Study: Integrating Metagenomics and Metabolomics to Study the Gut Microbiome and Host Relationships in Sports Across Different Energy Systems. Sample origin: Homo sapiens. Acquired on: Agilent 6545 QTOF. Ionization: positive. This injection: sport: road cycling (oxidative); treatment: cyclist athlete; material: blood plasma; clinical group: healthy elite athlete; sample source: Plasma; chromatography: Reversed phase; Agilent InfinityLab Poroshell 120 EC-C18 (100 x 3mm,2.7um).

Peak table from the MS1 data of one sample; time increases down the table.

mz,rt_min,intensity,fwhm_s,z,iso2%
346.009,7.01,2.1e3,13,-,-
351.162,7.01,2.0e3,3,-,-
93.984,7.01,2.0e3,15,-,-
343.134,7.01,1.3e3,4,-,-
233.111,7.01,1.1e3,4,-,-
85.945,7.08,2.3e3,8,-,-
102.947,7.08,1.4e3,6,-,-
198.185,7.18,5.0e3,4,1,-
226.180,7.18,3.2e3,4,-,-
151.075,7.20,2.6e3,4,-,-
358.259,7.23,1.3e3,7,-,-
294.169,7.25,2.5e3,3,-,-
90.904,7.26,1.2e3,8,-,-
887.815,7.26,1.1e3,17,-,-
283.242,7.30,4.1e3,4,-,-
105.033,7.33,1.3e3,8,-,-
887.578,7.33,1.2e3,6,-,-
85.946,7.34,1.7e3,9,-,-
225.131,7.34,1.2e3,13,-,-
398.343,7.36,4.2e3,4,1,-
414.301,7.38,2.4e3,4,1,-
355.262,7.39,1.2e3,8,-,-
777.692,7.41,2.6e3,4,-,-
76.943,7.41,1.4e3,9,-,-
121.072,7.41,1.2e3,86,-,-
112.100,7.41,1.1e3,10,-,-
887.660,7.41,1.1e3,9,-,-
961.379,7.41,1.1e3,13,-,-
255.211,7.46,6.1e3,5,-,-
507.161,7.46,2.9e3,4,-,-
105.070,7.46,1.6e3,5,-,-
441.153,7.46,1.4e3,5,-,-
295.204,7.46,1.4e3,4,-,-
161.132,7.46,1.3e3,4,-,-
273.222,7.48,2.1e3,4,-,-
215.180,7.48,1.2e3,4,-,-
133.101,7.48,1.2e3,8,-,-
246.153,7.49,5.0e3,4,-,-
412.320,7.49,1.2e3,4,-,-
920.068,7.53,2.6e3,10,-,-
920.210,7.53,2.0e3,12,-,-
1073.245,7.53,1.7e3,10,-,-
664.263,7.53,1.5e3,14,-,-
948.309,7.53,1.2e3,10,-,-
805.564,7.53,1.2e3,11,-,-
737.513,7.54,7.6e3,10,3,-
948.511,7.54,5.7e3,12,-,-
512.268,7.54,3.3e3,6,1,-
804.810,7.54,3.0e3,8,2,-
919.924,7.54,2.9e3,13,-,-
919.639,7.54,2.7e3,7,-,-
664.064,7.54,2.3e3,11,-,-
829.882,7.54,2.3e3,5,-,-
1073.078,7.54,2.2e3,4,-,-
804.685,7.54,2.1e3,6,2,-
948.286,7.54,1.3e3,11,2,-
715.721,7.54,1.2e3,11,-,-
737.734,7.56,7.7e3,12,-,-
947.939,7.56,6.8e3,12,1,-
829.449,7.56,5.7e3,11,1,-
830.200,7.56,5.0e3,7,-,-
830.327,7.56,3.8e3,5,-,-
738.069,7.56,3.4e3,10,-,-
805.061,7.56,2.8e3,12,-,-
737.400,7.56,2.8e3,13,-,-
804.936,7.56,2.6e3,9,-,-
919.929,7.56,2.5e3,7,-,-
663.962,7.56,2.5e3,11,-,-
947.650,7.56,1.9e3,6,-,-
663.864,7.56,1.8e3,13,2,-
737.663,7.56,1.1e3,9,-,-
737.956,7.58,4.9e3,10,-,-
299.140,7.58,4.9e3,5,-,-
947.795,7.58,4.8e3,12,1,-
584.262,7.58,4.1e3,4,-,-
664.163,7.58,2.8e3,13,-,-
607.253,7.58,2.4e3,4,-,-
715.610,7.58,1.8e3,9,-,-
737.288,7.58,1.2e3,10,2,-
805.439,7.58,1.2e3,12,-,-
948.136,7.58,1.2e3,15,-,-
568.244,7.59,3.9e3,4,1,-
285.124,7.59,3.8e3,4,-,-
948.655,7.59,3.7e3,11,-,-
919.782,7.59,3.2e3,10,-,-
583.254,7.59,2.5e3,4,-,-
919.497,7.59,2.2e3,7,-,-
638.181,7.59,1.9e3,4,-,-
1072.743,7.59,1.6e3,14,-,-
715.499,7.61,1.7e3,14,-,-
1072.908,7.61,1.5e3,10,-,-
207.175,7.64,2.4e3,35,-,-
112.099,7.64,1.1e3,5,-,-
209.117,7.66,2.2e3,4,-,-
829.321,7.66,1.6e3,6,-,-
118.097,7.66,1.2e3,65,-,-
251.128,7.66,1.1e3,4,-,-
412.285,7.67,4.5e3,5,-,-
430.295,7.67,4.3e3,3,1,-
97.953,7.67,1.2e3,7,-,-
432.311,7.69,4.1e3,4,-,-
466.316,7.69,3.6e3,5,1,-
450.320,7.69,3.1e3,9,-,-
643.381,7.69,2.7e3,4,1,-
626.353,7.69,2.3e3,4,-,-
210.185,7.69,1.9e3,5,-,-
448.307,7.69,1.4e3,7,-,-
99.958,7.74,1.2e3,70,-,-
328.249,7.79,6.4e3,5,1,-
177.128,7.79,3.8e3,4,-,-
585.271,7.81,4.9e3,5,1,-
149.023,7.81,2.2e3,6,-,-
257.175,7.86,2.8e3,4,-,-
71.940,7.86,2.6e3,9,-,-
249.222,7.86,1.8e3,15,-,-
664.061,7.86,1.4e3,8,-,-
948.645,7.86,1.3e3,7,-,-
198.186,7.87,6.2e3,4,-,-
233.190,7.87,3.8e3,4,-,-
275.201,7.87,3.6e3,4,1,-
360.275,7.87,1.8e3,7,-,-
128.951,7.89,1.8e3,4,-,-
71.950,7.91,1.2e3,8,-,-
512.335,7.97,3.1e3,8,-,-
163.112,7.97,1.5e3,4,-,-
184.074,7.97,1.1e3,6,-,-
107.049,7.99,5.3e3,6,-,-
334.123,7.99,3.7e3,4,-,-
318.079,7.99,3.6e3,5,-,-
147.080,7.99,2.3e3,5,-,-
295.064,7.99,2.2e3,4,-,-
77.039,7.99,1.8e3,12,-,-
487.227,7.99,1.8e3,3,-,-
149.060,7.99,1.5e3,10,-,-
293.097,7.99,1.4e3,4,-,-
276.045,7.99,1.3e3,5,-,-
331.190,8.00,2.0e3,5,-,-
159.117,8.00,1.6e3,7,-,-
177.127,8.04,2.0e3,5,-,-
117.935,8.04,1.5e3,22,-,-
250.178,8.05,4.4e3,11,-,-
193.159,8.05,2.1e3,12,-,-
235.092,8.05,1.2e3,12,-,-
228.196,8.07,1.7e3,9,-,-
123.117,8.07,1.6e3,22,-,-
109.101,8.09,3.3e3,13,-,-
95.086,8.09,2.0e3,11,-,-
105.070,8.09,1.3e3,11,-,-
175.149,8.10,1.8e3,13,-,-
211.169,8.10,1.7e3,12,-,-
107.086,8.10,1.3e3,20,-,-
114.092,8.12,1.3e3,5,-,-
122.055,8.14,1.8e3,21,-,-
106.992,8.14,1.7e3,6,-,-
195.102,8.15,1.8e3,7,-,-
279.093,8.17,7.8e3,5,1,-
119.088,8.17,1.4e3,33,-,-
225.043,8.19,3.0e3,6,-,-
223.064,8.19,2.8e3,4,-,-
262.217,8.19,2.1e3,4,-,-
947.934,8.20,1.1e3,11,-,-
77.039,8.22,5.7e3,4,-,-
330.264,8.24,2.3e3,5,-,-
141.001,8.24,1.4e3,4,-,-
737.515,8.25,1.5e3,6,-,-
225.197,8.29,3.4e3,4,-,-
601.264,8.30,1.3e3,6,-,-
718.279,8.32,1.9e3,6,2,-
251.183,8.32,1.7e3,4,-,-
416.317,8.34,4.9e3,5,1,-
245.027,8.34,1.5e3,4,-,-
90.904,8.34,1.4e3,8,-,-
553.071,8.34,1.2e3,4,-,-
470.118,8.35,7.1e3,5,1,-
128.062,8.35,6.9e3,4,-,-
1018.261,8.35,6.5e3,4,1,-
483.165,8.35,6.4e3,4,-,-
186.126,8.35,6.0e3,4,-,-
783.158,8.35,5.2e3,4,-,-
273.021,8.35,5.1e3,4,-,-
840.156,8.35,5.0e3,4,1,70
230.094,8.35,4.9e3,5,-,-
732.277,8.35,4.7e3,4,1,-
129.070,8.35,4.6e3,4,-,-
1034.233,8.35,4.4e3,4,-,-
503.166,8.35,4.3e3,4,1,-
1028.217,8.35,4.1e3,4,1,-
787.184,8.35,3.8e3,4,-,-
310.075,8.35,3.5e3,4,-,-
294.098,8.35,3.5e3,4,-,-
269.049,8.35,3.4e3,4,-,-
287.058,8.35,3.2e3,4,-,-
143.049,8.35,3.2e3,5,-,-
744.203,8.35,3.1e3,4,-,-
301.066,8.35,3.1e3,5,-,-
325.052,8.35,3.1e3,4,-,-
127.054,8.35,3.1e3,4,-,-
157.065,8.35,3.1e3,4,-,-
312.108,8.35,3.1e3,4,-,-
243.032,8.35,3.0e3,4,-,-
